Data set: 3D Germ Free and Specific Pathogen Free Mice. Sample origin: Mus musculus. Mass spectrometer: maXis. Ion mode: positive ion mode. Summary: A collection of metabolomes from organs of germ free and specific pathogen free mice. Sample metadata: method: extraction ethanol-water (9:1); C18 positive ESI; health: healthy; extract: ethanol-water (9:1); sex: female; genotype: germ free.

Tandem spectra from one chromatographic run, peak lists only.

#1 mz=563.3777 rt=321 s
strong (>30%): 563.3734
medium (5-30%): 101.0209 101.0948 110.0802 143.9563 163.0792 185.0833 200.9880 206.0584 258.9072 301.1423 316.6707 318.0305 335.1846 345.1400 372.0419 384.9739 395.1418 410.9846 443.2276 449.2491 545.9602

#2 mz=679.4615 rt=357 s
strong (>30%): 679.4609
medium (5-30%): 102.9340 117.0897 132.0018 180.0876 187.0276 189.0529 190.9655 294.2216 334.9649 340.2316 356.7285 406.0552 437.9666 445.2852 471.1668 522.9297 547.0088 551.8334 566.0258 603.1782 616.0023

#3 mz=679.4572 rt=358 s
strong (>30%): 679.4601
medium (5-30%): 264.9587 269.0155 297.0926 299.1657 350.9811 351.2009 356.1542 361.0061 385.1574 447.8937 470.9638 511.0518 522.1162 525.1638 527.5992 583.9952 605.0443 621.9713 643.4056 644.2075 675.7132

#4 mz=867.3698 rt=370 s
strong (>30%): 453.1673
medium (5-30%): 175.0363 178.9130 211.0273 222.0542 318.1758 425.0502 436.9142 437.1894 439.1942 451.1935 454.1711 454.2218 454.2599 455.1705 456.1897 499.2702 555.1064 571.1966 641.9287 755.8809 786.0988

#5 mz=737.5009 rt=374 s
strong (>30%): 737.5057
medium (5-30%): 184.0842 233.1100 270.9294 282.8898 303.9638 349.2589 404.8822 405.9108 437.1879 438.1910 498.2316 543.1494 551.0116 566.9575 581.2698 585.0105 641.3096 647.1320 656.9028 683.3143 700.2909

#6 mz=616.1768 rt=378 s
strong (>30%): 557.1603 616.1763
medium (5-30%): 213.0768 311.2746 375.0232 501.0039 558.1593 559.8185 572.1234 598.1644 601.1727 613.3453 614.1785
weak (<5%): 369.2139 398.8648 471.1102 488.4343 532.8444 556.2966 579.4163 606.7418 612.3611

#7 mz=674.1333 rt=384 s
strong (>30%): 616.1774 617.1797
medium (5-30%): 359.1580 521.1415 522.1483 594.1671 595.1823 596.1770 614.1889 618.1881 656.1721 657.1671
weak (<5%): 84.0783 327.2210 365.9026 387.2280 499.1508 526.7916 557.1563 588.1726 615.1935 638.1564

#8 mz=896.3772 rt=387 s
strong (>30%): 616.1770 617.1834
medium (5-30%): 133.1002 311.1309 617.2901 618.1846 657.1791
weak (<5%): 68.9204 370.1389 404.4302 421.9821 422.9586 449.2239 483.2729 500.8438 501.0663 553.4545 614.1851 615.0351 615.6169 656.1700 658.1208

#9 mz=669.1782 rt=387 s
strong (>30%): 616.1753 617.1815
medium (5-30%): 104.1090 185.0698 250.1797 269.1001 349.2291 435.1668 477.1656 483.1461 521.1367 555.1627 557.1714 559.1603 610.1741 614.1755 614.2318 617.2753 618.1910 620.1876 654.2103 656.1736

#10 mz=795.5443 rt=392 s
strong (>30%): 795.5438
medium (5-30%): 136.1216 190.1203 201.9984 237.1090 266.1508 326.6674 336.7718 338.2069 376.2487 379.2429 437.1972 441.1213 521.1448 616.1738 617.1868 618.1601 673.1116 700.1492 757.0789 757.4290 760.1176

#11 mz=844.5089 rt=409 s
strong (>30%): 518.3221 519.3243
medium (5-30%): 104.1080 175.1303 327.7239 388.0491 431.2358 437.2172 459.2495 460.2550 486.6606 490.1134 502.4594 517.9540 518.4065 521.3163 543.2737 575.2461 581.4128 616.1747 695.1390 713.0460

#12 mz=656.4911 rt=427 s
strong (>30%): 616.1774 617.1829
medium (5-30%): 107.0337 157.1284 244.8663 263.1916 267.1504 334.9100 349.1882 389.2173 404.2143 440.1111 441.1794 512.9091 555.2704 555.3594 557.1744 558.1716 562.0737 601.4310 615.1812 618.1938

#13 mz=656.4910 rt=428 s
strong (>30%): 616.1747 617.1814
medium (5-30%): 162.1059 164.9197 203.1214 215.1711 234.8522 242.2264 266.1053 284.0984 289.1764 321.1471 349.0249 374.1653 388.2885 389.2762 406.2672 450.9656 538.4157 557.1644 614.1856 618.1681

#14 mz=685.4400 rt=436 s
strong (>30%): 365.2041
medium (5-30%): 111.0459 164.9300 209.2437 216.1987 262.9241 299.1312 326.1213 332.0822 339.1835 344.2249 365.1420 366.0620 366.1723 366.2096 367.2203 368.1491 381.1341 428.1830 457.1116 538.4066 561.4095

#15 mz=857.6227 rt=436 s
strong (>30%): 537.3955
medium (5-30%): 86.0970 177.1175 275.9783 343.2303 347.1964 365.2096 378.3180 439.1193 535.2563 538.2820 538.3962 539.2463 539.3925 553.1647 621.2872 688.2234 701.4199 715.1451 717.3795 759.0433 768.2332

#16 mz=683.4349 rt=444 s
strong (>30%): 683.4315
medium (5-30%): 150.9756 164.9377 172.0564 209.0770 212.1436 215.1216 318.8501 331.2352 344.9851 350.6572 365.1028 372.1572 385.2667 403.9268 537.3895 538.1623 579.3784 582.3343 642.8611 646.3815 662.5652

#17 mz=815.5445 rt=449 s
strong (>30%): 537.3932 538.4009
medium (5-30%): 154.0836 184.0798 208.0034 259.1825 301.1411 323.1883 346.8559 391.2044 419.2101 424.2312 426.8227 471.1320 491.0167 538.4897 539.3947 540.4196 546.3488 648.8981 652.7521 694.4275

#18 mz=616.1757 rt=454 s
strong (>30%): 557.1681 616.1752
medium (5-30%): 124.9390 138.0952 164.9351 223.8648 247.9493 260.0888 321.2433 344.2212 373.2469 443.0394 460.0829 460.9616 464.8492 535.1550 544.5632 555.1884 557.2227 558.1683 595.4111 614.1796

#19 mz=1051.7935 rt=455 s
strong (>30%): 537.3925 538.3992
medium (5-30%): 104.1069 162.0427 214.9525 279.1543 308.2205 336.1262 355.2205 386.7975 409.1451 413.2000 485.1625 515.1310 538.4941 539.4024 540.4126 562.0455 616.1784 686.6129 745.0933 775.3459

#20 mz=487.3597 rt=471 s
strong (>30%): 487.3578
medium (5-30%): 109.0648 132.0862 149.1273 158.0193 203.0647 216.0730 217.0852 233.0886 246.1496 263.0368 295.0402 312.2644 322.1808 330.9456 339.2236 353.0433 364.2993 381.0408 415.2389 428.2569 429.3394

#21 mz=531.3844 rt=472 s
strong (>30%): 143.0152 531.3864
medium (5-30%): 89.0051 117.1003 121.0698 127.0406 163.0309 179.0299 201.0020 242.2788 251.1205 275.9748 282.9497 313.1008 318.1996 323.2555 328.9811 343.2295 356.2738 362.2267 383.2828 479.1256

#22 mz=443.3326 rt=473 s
strong (>30%): 443.3324
medium (5-30%): 81.0671 99.0466 142.9483 183.0363 190.8965 197.0786 216.9767 242.1705 250.0695 260.9420 289.2066 296.8490 298.2411 317.1765 325.1776 338.3380 345.3060 353.2261 357.2650 383.1621 403.1557

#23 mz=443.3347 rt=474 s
strong (>30%): 443.3364
medium (5-30%): 104.9911 124.9456 135.0983 136.1191 142.9468 188.1109 199.0230 201.8936 255.1245 263.1980 301.1423 309.0516 321.2289 346.3080 351.1932 370.1962 380.8546 383.9488 388.0730 399.2430 408.9842

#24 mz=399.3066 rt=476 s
strong (>30%): 399.3045
medium (5-30%): 93.0740 107.0481 109.1022 117.0660 135.1122 151.1148 155.1291 164.9300 165.1599 175.1127 177.0567 183.0823 227.1065 237.1763 261.2218 267.2123 275.2359 291.1099 296.2953 337.2497 380.3120

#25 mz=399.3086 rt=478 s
strong (>30%): 399.3082
medium (5-30%): 93.0682 109.1208 111.0751 121.0983 132.9855 135.0035 145.1034 182.0293 185.1293 191.0367 203.1439 239.2746 243.1088 287.1112 296.2877 297.2020 299.0726 355.2129 359.1764 384.3110 397.2902

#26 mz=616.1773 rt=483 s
strong (>30%): 557.1633 616.1771
medium (5-30%): 113.1311 121.0636 163.0770 163.1227 222.8937 239.0169 260.9523 336.2178 337.1990 343.2227 350.3004 357.2474 368.7296 415.2546 441.1718 543.1270 555.1777 558.1606 574.1611 594.0789

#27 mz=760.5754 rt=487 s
strong (>30%): 184.0737
medium (5-30%): 142.9516 150.9730 181.0811 242.2820 243.0252 336.8297 343.2333 357.2576 383.1506 391.1766 391.2827 398.8687 402.7648 433.2488 443.1438 487.2706 537.4060 537.7746 623.3001 717.0278 756.4766

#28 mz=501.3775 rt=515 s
strong (>30%): 501.3796
medium (5-30%): 104.9953 151.1150 164.9276 175.0760 191.0645 216.9186 235.1298 256.2596 272.1121 283.2580 324.3329 353.2269 357.2019 369.1342 369.2374 380.3278 410.3246 422.0725 435.2669 457.2609 486.1400

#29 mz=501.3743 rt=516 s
strong (>30%): 501.3750
medium (5-30%): 77.0221 95.0850 140.1068 155.0672 164.9300 181.0866 188.0620 199.0736 219.0992 249.1810 286.8387 290.8929 331.2244 335.2158 335.2850 358.2468 457.2648 488.0261 498.7643 499.4215 499.5104

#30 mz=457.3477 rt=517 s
strong (>30%): 457.3503
medium (5-30%): 121.0984 123.0442 128.0600 186.0907 193.0780 219.0931 239.2378 256.1797 271.8495 272.0920 278.0692 293.2061 313.1115 314.2839 329.0174 340.9429 345.2730 387.0242 437.2675 440.3655 455.2476

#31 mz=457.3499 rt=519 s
strong (>30%): 457.3497
medium (5-30%): 127.1193 157.0140 180.9021 181.1161 193.1970 204.0632 205.0582 228.2404 232.8431 255.9032 277.0065 306.7010 314.2737 339.9749 344.3468 355.2133 381.9536 383.1550 397.1758 409.3585 417.9374

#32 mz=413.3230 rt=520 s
strong (>30%): 413.3243
medium (5-30%): 80.9455 95.0811 113.0596 119.9919 121.1050 135.1214 147.1146 165.0270 190.1339 203.1158 205.1920 207.2072 250.0604 269.0904 286.3575 307.7008 312.2821 354.2098 355.1501 375.3237 409.4589

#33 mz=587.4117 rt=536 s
strong (>30%): 587.4145
medium (5-30%): 111.0500 142.9967 157.1185 179.1045 184.0704 271.9281 284.9429 286.9092 305.1501 321.2503 333.2749 345.2434 367.0437 397.4765 441.3297 443.3322 459.3582 531.2029 543.6867 576.1958 585.3717

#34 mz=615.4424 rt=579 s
strong (>30%): 615.4449
medium (5-30%): 107.9694 108.0872 116.0766 117.0875 135.1168 210.1101 218.9637 238.9582 282.8229 295.2930 305.7651 321.2361 329.2483 362.7568 371.1684 476.5536 499.9101 558.1691 611.9039 613.3749 613.4139

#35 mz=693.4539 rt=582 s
strong (>30%): 693.4504
medium (5-30%): 101.0607 148.9816 190.8970 191.0228 211.0881 248.1306 349.3067 427.1383 438.2203 454.3866 483.3552 497.0424 505.3542 505.4135 506.3477 691.3445 691.5656
weak (<5%): 261.1443 420.3132 434.3788 437.2076

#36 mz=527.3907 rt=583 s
strong (>30%): 527.3901
medium (5-30%): 79.0555 80.9472 123.0397 123.0794 125.0877 165.1315 176.0844 190.9019 196.0696 252.9887 253.1526 273.1782 291.0077 337.0302 345.2394 357.1497 382.3415 450.0580 456.1807 468.2535 525.4098

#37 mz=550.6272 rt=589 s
strong (>30%): 550.6271
medium (5-30%): 84.9481 98.1073 107.9674 124.0364 125.0613 177.1044 206.1014 215.1275 230.1272 237.0692 247.9338 298.3554 321.2471 343.0202 371.1342 375.3239 385.2322 408.3175 502.3980 526.4312 548.4779

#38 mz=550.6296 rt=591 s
strong (>30%): 550.6249
medium (5-30%): 114.0001 134.0123 146.0317 191.1798 193.1362 218.0412 218.1997 265.0979 283.6929 297.2846 298.3377 299.3033 299.3514 305.2892 306.2104 321.2256 404.2986 411.3194 428.7222 491.4750 548.3181

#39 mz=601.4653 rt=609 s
strong (>30%): 601.4645
medium (5-30%): 89.0618 112.9011 113.1356 164.9248 167.8967 174.9574 203.0873 227.1243 267.1178 277.0061 281.2204 353.2487 371.1643 379.2773 393.1053 433.3646 539.4492 541.3761 556.3809 558.4412 560.2512

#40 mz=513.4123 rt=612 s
strong (>30%): 513.4112
medium (5-30%): 85.0690 89.0059 101.0969 149.0207 162.0605 167.1071 190.9050 201.1686 242.2885 249.2250 256.2690 257.2660 296.0759 316.7841 337.8085 349.1476 393.0585 428.3272 431.3068 511.3698 511.8161

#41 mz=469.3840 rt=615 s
strong (>30%): 469.3873
medium (5-30%): 93.0701 112.0830 134.9989 145.0986 201.1628 213.2421 237.1577 253.1819 254.2475 270.2459 285.2861 286.2900 287.1888 288.2441 290.2760 295.1017 299.0864 318.8001 364.3334 405.3421 451.4426

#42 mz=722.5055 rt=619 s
strong (>30%): 685.4348 686.4373
medium (5-30%): 79.0787 87.0432 117.0931 139.0736 146.9099 165.9273 184.0682 200.1157 233.0253 255.0678 258.8405 363.0149 438.1832 445.2729 496.2641 514.1216 551.3275 607.3834 663.4545 684.3552

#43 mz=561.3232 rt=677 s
strong (>30%): 310.3202 559.3800 559.5164 561.3272
medium (5-30%): 107.9656 135.0109 176.0666 183.0639 184.8865 214.9706 231.0604 235.1271 274.8805 282.2828 288.9474 309.3461 327.3403 354.0723 474.3011 515.3152 515.3535 552.0120

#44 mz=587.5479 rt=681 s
strong (>30%): 587.5460
medium (5-30%): 80.9472 163.0029 184.8911 206.8979 231.1229 235.2420 242.2880 248.1399 287.0874 289.1726 309.1281 361.1075 385.1684 415.1696 418.9856 516.3085 533.0502 543.4682 554.3660 585.4362 585.4896

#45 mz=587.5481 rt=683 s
strong (>30%): 587.5469
medium (5-30%): 184.8941 197.1122 213.0129 226.9540 243.1523 255.0832 295.1939 297.1472 301.2113 304.9835 329.2013 353.2339 414.3362 416.9826 455.3282 483.0806 485.1055 527.1607 584.5908 585.4929 585.6871

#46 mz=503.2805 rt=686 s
strong (>30%): 148.9794 501.4300 503.2809
medium (5-30%): 82.9465 123.0399 142.9350 162.0478 184.2083 184.8870 219.0932 225.1128 244.1547 252.8760 257.1448 296.9556 297.1132 301.1700 376.3835 415.3162 457.2711 465.0080 501.3833

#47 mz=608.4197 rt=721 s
strong (>30%): 282.3153 608.4187
medium (5-30%): 87.0445 104.9952 163.1098 200.9233 212.0972 226.9418 268.8459 283.3216 288.9467 302.0054 328.3400 341.1954 355.2993 415.0650 528.9881 548.3225 576.8881 605.3425 605.4036 606.6490

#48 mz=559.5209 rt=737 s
strong (>30%): 216.9241 226.9503 371.1606 557.4427 559.5209
medium (5-30%): 90.9711 197.1158 206.9076 226.0750 244.8549 248.8682 252.8730 261.1681 295.9230 311.2934 312.8315 328.1467 349.1896 365.1664 374.9593 432.9032 484.7486

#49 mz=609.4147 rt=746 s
strong (>30%): 609.4185
medium (5-30%): 64.0157 80.9528 89.0604 206.9500 216.9209 267.1183 282.3154 283.2581 283.3152 311.2927 319.2196 329.1189 390.9886 400.0454 407.1417 420.3469 439.0574 445.0674 460.0707 520.5920 607.4028

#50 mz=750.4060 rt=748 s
strong (>30%): 709.3804 710.3839 711.3842
medium (5-30%): 87.0421 173.1532 205.0440 216.9231 226.9508 255.1501 261.1383 264.1795 269.9455 357.1265 415.2109 486.8675 505.1149 570.9784 593.9717 607.3788 711.2420 747.4841 747.5591

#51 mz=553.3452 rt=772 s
strong (>30%): 550.6314 551.6308 553.3386
medium (5-30%): 89.0624 107.9676 148.9821 165.0887 167.9204 197.0764 209.0229 210.1106 216.9246 226.9530 242.2796 288.9372 315.1099 331.1694 344.2367 359.1284 376.3303 517.4945 546.6168

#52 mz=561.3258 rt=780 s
strong (>30%): 559.3885 559.5133
medium (5-30%): 107.9673 217.0412 221.0009 221.1250 226.9506 231.0990 244.8539 250.1388 271.0045 274.9159 283.2910 288.1530 301.2285 303.1671 329.1688 357.1788 477.8997 503.2859 519.3624 524.3302

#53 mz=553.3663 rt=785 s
strong (>30%): 550.6262 551.6308
medium (5-30%): 87.0476 95.0927 96.9216 109.0752 133.0819 150.1340 170.0855 298.3443 313.1812 325.1276 353.0247 385.1923 416.9663 483.2553 485.2106 511.3750 549.4726 551.3398 551.3873 551.7115

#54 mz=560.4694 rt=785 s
strong (>30%): 96.9255 130.0630 153.0513 158.9705 201.1600 209.0453 260.1786 285.2719 288.9533 345.1622 430.4771 447.4434 457.2815 479.2478 489.3572 501.4267 515.3105 515.3430 519.2401 536.3420 558.4272 560.4631

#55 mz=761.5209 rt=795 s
strong (>30%): 184.0749 247.1167
medium (5-30%): 118.8625 216.0880 226.9566 239.9953 242.2839 242.9235 243.2905 264.9591 291.0798 320.8734 336.8451 338.8546 352.9155 355.0489 511.2547 537.3867 538.3940 538.4746 619.9512 759.5540
